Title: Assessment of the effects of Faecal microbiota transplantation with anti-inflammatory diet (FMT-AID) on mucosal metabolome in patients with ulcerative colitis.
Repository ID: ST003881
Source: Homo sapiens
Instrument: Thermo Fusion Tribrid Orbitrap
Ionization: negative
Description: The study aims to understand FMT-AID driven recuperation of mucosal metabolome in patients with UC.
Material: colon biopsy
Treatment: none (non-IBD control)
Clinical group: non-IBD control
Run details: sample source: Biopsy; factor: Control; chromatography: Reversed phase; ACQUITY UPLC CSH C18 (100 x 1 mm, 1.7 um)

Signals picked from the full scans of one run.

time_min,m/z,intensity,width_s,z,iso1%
0.14,172.9371,7.8e3,20,-,-
0.14,112.9876,6.5e3,7,-,-
0.17,179.0713,6.2e3,16,-,-
0.20,266.8729,1.8e4,21,-,-
0.20,183.9132,5.8e3,16,-,-
0.23,260.9164,4.3e4,21,-,-
0.23,130.9364,1.3e4,21,-,-
0.23,89.0259,1.2e4,27,-,-
0.23,237.0617,6.8e3,12,-,-
0.23,416.8468,6.7e3,14,-,-
0.26,129.9362,9.3e4,21,-,-
0.26,198.8853,3.7e4,25,-,-
0.26,91.0127,3.5e4,9,-,-
0.26,174.9263,1.4e4,23,-,-
0.26,101.9413,1.2e4,7,-,-
0.26,116.9308,1.1e4,12,-,-
0.26,330.8994,9.0e3,20,-,-
0.26,117.9357,8.7e3,14,-,-
0.26,379.8208,7.4e3,21,-,-
0.26,147.9468,6.9e3,11,-,-
0.29,90.9938,4.4e4,9,-,-
0.29,163.8973,3.0e4,20,-,-
0.29,119.9074,1.9e4,18,-,-
0.29,359.8710,1.3e4,25,-,-
0.29,311.8521,1.3e4,18,-,-
0.29,116.9141,1.3e4,16,-,-
0.29,116.9313,1.2e4,9,-,-
0.29,89.0340,1.1e4,16,-,-
0.29,116.9431,9.2e3,14,-,-
0.29,357.8730,8.4e3,14,-,-
0.29,152.9253,8.2e3,16,-,-
0.29,297.9009,8.2e3,23,-,-
0.29,607.0780,7.7e3,18,-,-
0.29,209.9190,7.4e3,21,-,-
0.29,287.9057,7.2e3,23,-,-
0.29,136.8944,7.1e3,12,-,-
0.29,150.9343,6.9e3,16,-,-
0.29,286.8549,6.8e3,11,-,-
0.29,226.9276,6.8e3,18,-,-
0.29,121.9044,6.0e3,12,-,-
0.32,352.8538,6.1e4,18,-,-
0.32,99.9256,5.0e4,25,-,-
0.32,359.8526,3.2e4,20,-,-
0.32,420.8413,2.3e4,18,-,-
0.32,236.9266,2.2e4,23,-,-
0.32,311.8335,1.9e4,18,-,-
0.32,218.8538,1.4e4,18,-,-
0.32,116.9259,1.3e4,16,-,-
0.32,421.8837,1.2e4,23,-,-
0.32,241.8920,1.0e4,20,-,-
0.32,385.8678,9.5e3,14,-,-
0.32,390.8745,8.1e3,21,-,-
0.32,587.0304,7.4e3,16,-,-
0.32,443.8656,7.3e3,20,-,-
0.32,235.9191,6.8e3,16,-,-
0.32,189.8890,6.7e3,18,-,-
0.32,161.9256,6.0e3,9,-,-
0.35,261.8511,5.5e4,20,-,-
0.35,309.8565,3.7e4,20,-,-
0.35,275.9187,2.9e4,23,-,-
0.35,213.8876,2.6e4,21,-,-
0.35,145.9235,2.1e4,20,-,-
0.35,377.8439,1.3e4,14,-,-
0.35,324.8825,1.1e4,21,-,-
0.35,116.9422,1.1e4,16,-,-
0.35,325.9013,1.1e4,20,-,-
0.35,278.8533,1.0e4,14,-,-
0.35,165.8943,9.8e3,14,-,-
0.35,219.8455,9.2e3,21,-,-
0.35,371.8406,8.9e3,20,-,-
0.35,492.8056,8.5e3,11,-,-
0.35,350.8584,8.5e3,12,-,-
0.35,157.9312,7.7e3,18,-,-
0.35,259.8561,7.6e3,16,-,-
0.35,73.9704,7.1e3,25,-,-
0.38,309.8702,4.5e4,23,-,-
0.38,356.8308,2.9e4,18,-,-
0.38,322.8869,2.5e4,23,-,-
0.38,328.9038,2.1e4,21,-,-
0.38,143.9353,1.3e4,16,-,-
0.38,136.8916,1.3e4,16,-,-
0.38,209.9354,1.2e4,20,-,-
0.38,421.8232,9.4e3,14,-,-
0.38,490.8177,8.3e3,9,-,-
0.38,216.8538,8.2e3,12,-,-
0.38,243.8784,7.6e3,16,-,-
0.38,427.8401,6.7e3,9,-,-
0.38,293.8613,6.3e3,11,-,-
0.38,241.9000,6.3e3,16,-,-
0.38,112.0232,5.8e3,12,-,-
0.41,114.9339,9.0e4,23,-,-
0.41,291.8651,6.8e4,21,-,-
0.41,118.9267,5.8e4,23,-,-
0.41,353.8961,4.5e4,21,-,-
0.41,184.9159,4.4e4,27,-,-
0.41,307.8907,3.6e4,21,-,-
0.41,371.9012,3.4e4,25,-,-
0.41,329.8386,1.7e4,14,-,-
0.41,154.9750,1.7e4,11,-,-
0.41,237.9304,1.6e4,23,-,-
0.41,89.0263,1.1e4,18,-,-
0.41,433.8715,9.7e3,25,-,-
0.41,324.8590,9.5e3,18,-,-
0.41,247.9237,9.2e3,21,-,-
0.41,262.8513,9.1e3,16,-,-
0.41,247.8391,7.5e3,18,-,-
0.41,91.2351,7.2e3,9,-,-
0.41,135.8946,6.6e3,7,-,-
0.44,160.9354,7.7e4,16,-,-
0.44,134.8945,4.2e4,18,-,-
0.44,159.9391,2.1e4,14,-,-
0.44,194.9058,1.5e4,21,-,-
0.44,283.9134,1.3e4,21,-,-
0.44,98.9390,1.1e4,20,-,-
0.44,116.9315,8.1e3,7,-,-
0.47,225.8974,8.3e4,21,-,-
0.47,365.8839,4.4e4,21,-,-
0.47,197.9024,4.4e4,21,-,-
0.47,246.8866,3.7e4,23,-,-
0.47,275.8799,3.6e4,21,-,-
0.47,291.8838,2.9e4,20,-,-
0.47,91.0135,2.3e4,16,-,-
0.47,215.8685,2.2e4,21,-,-
0.47,227.8945,2.2e4,23,-,-
0.47,267.8481,1.2e4,21,-,-
0.47,142.9289,1.1e4,16,-,-
0.47,117.9189,6.9e3,16,-,-
0.49,232.9225,9.2e4,7,-,-
0.49,304.9141,8.2e4,5,-,-
0.49,264.9269,2.3e4,9,-,-
0.49,91.0057,2.2e4,21,-,-
0.49,135.9019,1.8e4,21,-,-
0.49,199.8995,1.4e4,11,-,-
0.52,178.9777,1.1e5,7,-,-
0.52,114.9886,4.1e4,9,-,-
0.55,173.0067,9.3e4,7,-,-
0.55,258.9176,6.0e4,7,-,-
0.58,213.0857,7.9e4,7,-,-
0.58,112.9718,7.8e4,7,-,-
0.58,157.0117,7.0e4,9,-,-
0.58,112.9873,6.0e4,7,-,-
0.61,145.0981,6.1e4,7,-,-
0.61,345.8905,2.9e4,9,-,-
0.67,79.9572,1.0e5,7,-,-
0.67,125.0066,1.0e5,7,-,-
0.67,124.0096,7.4e4,5,-,-
0.67,269.0880,5.2e4,7,-,-
0.67,223.0460,4.5e4,7,-,-
0.70,339.0634,1.2e5,7,-,-
0.70,236.0777,1.1e5,7,-,-
0.70,131.0349,8.8e4,12,-,-
0.70,272.0543,8.6e4,9,-,-
0.70,242.0518,8.3e4,9,-,-
0.70,354.0632,8.1e4,7,-,-
0.70,273.0495,5.4e4,7,-,-
0.70,197.0667,5.0e4,7,-,-
0.70,239.0166,4.3e4,7,-,-
0.73,261.0382,1.2e5,7,-,-
0.73,397.0802,1.1e5,5,-,-
0.73,400.0417,1.1e5,7,-,-
0.73,228.0278,1.1e5,9,-,-
0.73,475.9894,1.1e5,9,-,-
0.73,387.0924,9.1e4,7,-,-
0.73,405.0920,8.1e4,7,-,-
0.73,258.0749,7.9e4,7,-,-
0.73,488.1623,7.9e4,7,-,-
0.73,516.1256,7.3e4,7,-,-
0.73,348.0701,6.3e4,7,-,-
0.73,377.0166,6.2e4,10,-,-
0.73,234.0619,6.1e4,7,-,-
0.73,392.0601,5.7e4,10,-,-
0.73,175.0724,5.4e4,7,-,-
0.73,212.0331,5.1e4,9,-,-
0.73,356.1201,4.9e4,7,-,-
0.73,239.0774,4.6e4,12,-,-
0.73,322.0821,3.7e4,10,-,-
0.73,386.1306,3.7e4,7,-,-
0.73,232.0940,3.5e4,7,-,-
0.76,387.1144,1.2e5,12,-,-
0.76,220.0827,1.1e5,9,-,-
0.76,261.0730,8.7e4,12,-,-
0.76,346.0546,8.7e4,9,-,-
0.76,85.0293,7.8e4,14,-,-
0.76,99.0086,7.7e4,16,-,-
0.76,247.0573,7.2e4,5,-,-
0.76,215.0681,6.2e4,7,-,-
0.76,201.0171,5.8e4,7,-,-
0.76,264.0727,5.8e4,7,-,-
0.76,275.0542,5.2e4,7,-,-
0.76,263.0175,4.8e4,9,-,-
0.76,286.0698,4.8e4,10,-,-
0.76,187.0014,4.1e4,14,-,-
0.76,293.0281,3.9e4,10,-,-
0.76,273.0383,3.7e4,21,-,-
0.76,91.0131,2.8e4,28,-,-
0.79,299.1048,1.2e5,9,-,-
0.79,72.9929,1.1e5,12,-,-
0.79,188.0565,8.4e4,9,-,-
0.79,111.0086,8.1e4,14,-,-
0.79,254.0436,7.8e4,7,-,-
